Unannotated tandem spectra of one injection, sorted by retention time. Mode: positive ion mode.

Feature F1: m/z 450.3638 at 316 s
59.062 (100), 60.064 (9), 149.023 (11), 275.164 (5), 433.333 (33)

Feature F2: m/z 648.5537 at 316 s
337.251 (11), 355.262 (74), 373.276 (72), 391.285 (100), 631.515 (7), 631.539 (5), 648.552 (52)

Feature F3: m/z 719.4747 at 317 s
184.072 (99), 219.174 (16), 441.295 (8), 616.180 (13), 617.180 (100), 702.457 (12)

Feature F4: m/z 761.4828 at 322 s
163.109 (3), 184.074 (6), 219.174 (63), 520.204 (4), 576.268 (4), 632.329 (33), 688.395 (30), 702.562 (7), 703.563 (31), 744.451 (17), 761.483 (100)

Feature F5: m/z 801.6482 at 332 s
184.072 (18), 219.173 (4), 560.511 (1), 617.458 (1), 618.456 (8), 742.445 (9), 743.557 (3), 798.978 (1), 801.640 (100)

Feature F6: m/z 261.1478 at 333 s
98.976 (100), 99.982 (11), 114.066 (6), 140.004 (58), 159.001 (41), 159.999 (51), 160.039 (14), 201.061 (23), 201.095 (8)

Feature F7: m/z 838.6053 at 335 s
184.073 (10), 780.555 (100), 838.607 (35)

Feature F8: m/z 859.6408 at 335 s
413.266 (100), 469.359 (18), 777.517 (5)

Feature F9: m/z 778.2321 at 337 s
184.071 (64), 281.048 (6), 297.084 (7), 341.012 (7), 342.018 (7), 355.074 (10), 371.096 (10), 372.100 (8), 373.102 (15), 429.083 (6), 431.080 (10), 445.127 (6), 447.110 (8), 447.133 (7), 503.108 (6), 505.112 (8), 569.450 (6), 595.460 (7), 616.176 (48), 637.517 (9), 719.443 (10), 719.564 (6), 720.574 (11), 730.538 (19), 752.495 (6), 752.528 (28), 753.513 (10), 778.231 (100)

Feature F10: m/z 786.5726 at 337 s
184.071 (4), 263.233 (1), 310.311 (2), 311.256 (1), 311.317 (1), 313.273 (11), 337.272 (9), 339.285 (1), 362.279 (1), 513.315 (1), 575.500 (18), 593.506 (2), 593.524 (3), 601.503 (3), 627.525 (1), 645.469 (2), 645.493 (2), 727.508 (1), 728.530 (1), 728.576 (1), 751.545 (1), 769.548 (4), 784.062 (1), 786.570 (100)

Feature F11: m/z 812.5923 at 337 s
184.072 (12), 601.517 (10), 754.534 (100)

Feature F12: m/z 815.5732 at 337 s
184.072 (20), 219.172 (51), 233.186 (22), 609.275 (7), 620.465 (5), 621.485 (7), 625.486 (6), 626.508 (22), 626.543 (7), 632.470 (10), 643.483 (9), 755.497 (5), 756.532 (11), 757.510 (8), 757.551 (11), 767.461 (30), 798.545 (20), 803.522 (8), 803.574 (11), 804.552 (100), 805.563 (5)

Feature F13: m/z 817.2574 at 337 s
59.060 (5), 179.105 (15), 184.073 (28), 219.175 (40), 470.227 (13), 564.322 (6), 632.327 (9), 645.466 (8), 688.409 (7), 730.537 (100), 744.413 (8), 758.469 (8), 758.553 (7), 767.447 (5), 799.624 (10), 800.508 (8), 800.545 (18), 805.564 (11), 806.573 (9), 807.573 (7), 817.265 (90)

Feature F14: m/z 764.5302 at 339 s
184.073 (5), 413.272 (2), 575.502 (31), 579.535 (7), 581.460 (3), 617.176 (6), 623.500 (18), 705.445 (3), 705.497 (1), 747.526 (3), 764.527 (100)

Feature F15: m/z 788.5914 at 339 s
184.072 (13), 730.536 (100), 788.584 (56)

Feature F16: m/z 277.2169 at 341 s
179.105 (14), 235.167 (100), 277.218 (46)

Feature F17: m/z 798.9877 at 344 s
167.026 (15), 184.074 (100), 391.287 (91), 618.523 (17), 740.547 (13), 756.558 (73), 756.596 (74), 779.554 (20), 780.553 (13), 781.555 (13), 781.599 (13)

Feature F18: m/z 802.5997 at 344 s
203.144 (5), 219.174 (100), 220.177 (70), 619.471 (11), 729.468 (10), 743.465 (12), 785.531 (50), 799.990 (4)

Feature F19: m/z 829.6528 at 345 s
184.073 (100), 219.170 (8), 551.515 (6), 624.506 (6), 644.463 (9), 645.492 (12), 646.488 (33), 694.496 (6), 756.555 (42), 770.477 (61), 781.547 (9), 802.521 (7), 804.547 (10), 805.553 (10), 806.549 (12), 811.599 (13), 826.549 (7), 827.543 (10)

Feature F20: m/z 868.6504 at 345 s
184.075 (14), 591.528 (6), 780.550 (12), 780.584 (4), 781.553 (100), 809.454 (39), 810.581 (4)

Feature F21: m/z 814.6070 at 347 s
184.072 (12), 631.466 (4), 755.462 (5), 756.553 (100)

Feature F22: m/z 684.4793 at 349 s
119.086 (16), 667.458 (100), 684.486 (54)

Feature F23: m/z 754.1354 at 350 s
184.072 (100), 185.076 (8), 524.310 (5), 542.490 (8), 543.484 (8), 619.468 (6), 620.457 (7), 666.472 (9), 666.499 (6), 667.464 (5), 667.497 (9), 703.574 (54), 704.578 (64), 705.586 (39), 725.552 (71), 726.559 (76), 727.570 (42), 728.556 (6), 744.445 (5), 744.473 (9), 745.466 (7)

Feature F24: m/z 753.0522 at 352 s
184.073 (34), 542.487 (11), 619.479 (10), 666.482 (23), 703.575 (81), 725.557 (100), 726.569 (10), 743.461 (15), 753.057 (13)

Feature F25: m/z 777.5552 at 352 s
184.073 (30), 542.492 (9), 543.495 (6), 645.481 (13), 646.486 (15), 666.483 (26), 667.488 (19), 703.570 (4), 704.580 (5), 725.555 (100), 726.559 (72), 756.549 (15), 757.561 (14), 769.478 (16), 770.482 (11)

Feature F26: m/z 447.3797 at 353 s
135.080 (7), 137.092 (2), 139.075 (2), 149.023 (5), 163.076 (5), 165.091 (23), 166.093 (2), 179.108 (4), 401.365 (3), 405.372 (28), 411.342 (3), 429.374 (33), 430.371 (8), 447.379 (100)

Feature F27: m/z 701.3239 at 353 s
184.071 (100), 550.427 (13), 684.490 (30), 684.508 (5)

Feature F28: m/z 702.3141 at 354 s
86.100 (10), 184.078 (100), 185.078 (15), 282.284 (43), 308.299 (54), 369.348 (26)

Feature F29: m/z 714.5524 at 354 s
184.072 (62), 255.137 (4), 542.489 (21), 573.493 (44), 666.484 (43), 703.573 (100)

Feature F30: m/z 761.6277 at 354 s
184.073 (24), 703.575 (100)

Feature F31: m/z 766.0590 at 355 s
184.073 (26), 542.487 (7), 645.487 (13), 666.484 (23), 703.568 (78), 725.552 (100), 726.558 (14), 727.561 (9), 766.063 (21)

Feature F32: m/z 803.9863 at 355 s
184.073 (100), 185.076 (5), 599.498 (5), 621.483 (29), 745.469 (36), 745.559 (16), 782.567 (73), 783.571 (82), 784.575 (22)

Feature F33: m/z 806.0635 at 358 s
184.073 (100), 622.489 (9), 746.481 (9), 782.567 (7), 783.573 (6), 803.995 (5), 804.547 (10), 806.057 (5)

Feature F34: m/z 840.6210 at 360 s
184.073 (12), 782.570 (100)

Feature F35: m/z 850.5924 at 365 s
184.073 (11), 732.549 (1), 792.609 (1), 806.572 (14), 832.589 (1), 834.036 (1), 847.850 (1), 850.596 (100)

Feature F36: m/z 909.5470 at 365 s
184.074 (4), 283.014 (2), 283.032 (2), 627.512 (2), 627.556 (4), 649.526 (3), 806.544 (2), 806.578 (3), 807.567 (14), 807.599 (6), 808.579 (40), 809.552 (4), 809.583 (7), 829.525 (2), 829.563 (2), 909.553 (100)

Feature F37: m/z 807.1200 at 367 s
86.097 (5), 125.000 (11), 184.072 (100), 185.075 (14), 803.997 (5), 804.997 (5)

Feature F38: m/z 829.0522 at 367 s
146.981 (5), 623.503 (11), 624.503 (6), 645.485 (100), 646.488 (60), 769.475 (95), 770.479 (78), 829.055 (11)

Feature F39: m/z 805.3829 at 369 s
184.073 (100), 782.567 (8), 787.611 (4)

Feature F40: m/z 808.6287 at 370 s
125.000 (9), 184.073 (100), 185.075 (51), 186.077 (30), 805.999 (18)

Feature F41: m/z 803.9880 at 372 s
184.073 (47), 185.075 (5), 599.504 (5), 621.483 (47), 745.479 (51), 758.568 (33), 782.566 (85), 783.569 (100), 784.576 (30)

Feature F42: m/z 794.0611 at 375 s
184.073 (85), 185.076 (10), 621.488 (15), 622.486 (11), 745.449 (6), 745.485 (18), 746.487 (14), 760.565 (5), 781.558 (5), 782.568 (100), 783.574 (87), 786.573 (6), 794.054 (14)

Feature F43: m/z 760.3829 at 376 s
125.000 (7), 184.073 (100), 185.076 (51), 186.077 (28), 758.150 (11)

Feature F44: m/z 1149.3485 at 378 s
184.073 (11), 758.570 (100), 759.575 (33), 760.570 (8), 780.543 (51), 781.550 (44), 782.567 (46), 1149.342 (22)

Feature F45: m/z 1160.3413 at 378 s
184.073 (7), 597.484 (4), 721.472 (10), 745.477 (5), 758.566 (50), 780.543 (100), 781.553 (16), 782.568 (28), 804.549 (41), 1160.336 (39)

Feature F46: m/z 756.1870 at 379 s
184.072 (100), 185.077 (8), 615.561 (9), 754.143 (6)

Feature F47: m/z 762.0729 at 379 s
125.000 (4), 184.073 (100), 185.076 (40), 186.077 (31), 187.080 (5)

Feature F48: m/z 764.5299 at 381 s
579.535 (100), 623.504 (53), 764.534 (66)

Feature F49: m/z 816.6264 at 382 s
184.074 (16), 758.569 (100), 808.588 (13)

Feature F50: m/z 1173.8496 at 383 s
184.070 (10), 721.470 (9), 746.562 (16), 747.578 (9), 758.563 (53), 758.599 (12), 759.569 (34), 780.533 (10), 780.550 (31), 780.575 (16), 781.535 (14), 781.565 (15), 782.561 (21), 783.557 (8), 783.582 (11), 784.580 (72), 784.621 (15), 785.583 (27), 804.558 (8), 805.568 (11), 806.562 (89), 807.555 (9), 807.585 (19), 808.577 (20), 808.605 (8), 809.557 (11), 809.604 (10), 1173.841 (100)

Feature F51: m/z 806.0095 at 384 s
184.073 (69), 601.521 (4), 623.503 (21), 747.491 (30), 784.586 (77), 785.589 (100), 786.589 (40)

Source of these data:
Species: Mus musculus
Time: 24 weeks of age
Material: plasma
Treatment: high-fat diet
Strain: C57BL/6
Project: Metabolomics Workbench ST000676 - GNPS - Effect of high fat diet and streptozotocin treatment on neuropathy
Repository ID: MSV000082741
